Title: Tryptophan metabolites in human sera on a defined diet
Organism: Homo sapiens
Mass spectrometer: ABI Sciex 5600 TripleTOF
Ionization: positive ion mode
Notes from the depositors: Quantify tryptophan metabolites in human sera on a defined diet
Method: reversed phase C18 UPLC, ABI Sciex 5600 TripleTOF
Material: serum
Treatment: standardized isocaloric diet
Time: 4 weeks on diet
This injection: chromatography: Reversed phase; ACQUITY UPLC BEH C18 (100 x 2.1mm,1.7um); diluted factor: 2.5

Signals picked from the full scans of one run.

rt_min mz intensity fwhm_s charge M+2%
10.20 239.187 2.0e2 23 - -
10.20 269.200 2.0e2 32 - -
10.20 305.191 2.0e2 21 - -
10.20 151.125 1.9e2 21 - -
10.20 296.185 1.9e2 28 - -
10.20 129.078 1.8e2 11 - -
10.20 301.109 1.8e2 14 - -
10.20 268.131 1.7e2 18 - -
10.20 109.073 1.6e2 16 - -
10.20 235.119 1.4e2 16 - -
10.20 104.016 1.3e2 37 - -
10.20 395.376 1.3e2 46 - -
10.20 127.050 1.3e2 28 - -
10.20 149.106 1.2e2 46 - -
10.20 111.089 1.1e2 34 - -
10.20 144.078 1.1e2 16 - -
10.20 86.102 1.1e2 14 - -
10.20 101.973 1.0e2 30 - -
10.20 138.990 9.8e1 32 - -
10.20 85.946 9.7e1 122 - -
10.20 140.000 9.4e1 34 - -
10.20 113.043 9.3e1 34 - -
10.20 132.076 9.1e1 37 - -
10.20 182.980 8.9e1 32 - -
10.20 115.949 7.5e1 30 - -
10.20 113.069 7.0e1 23 - -
10.20 175.129 5.8e1 23 - -
10.20 115.084 5.7e1 14 - -
10.24 375.276 3.6e2 23 - -
10.24 299.171 2.8e2 11 - -
10.24 315.215 2.2e2 41 - -
10.24 123.064 1.1e2 34 - -
10.24 53.847 9.9e1 41 - -
10.24 223.119 8.4e1 18 - -
10.24 270.309 7.9e1 48 - -
10.24 126.065 7.9e1 32 - -
10.24 271.291 7.2e1 28 - -
10.27 195.156 1.4e2 44 - -
10.27 193.104 1.4e2 30 - -
10.27 158.016 1.0e2 18 - -
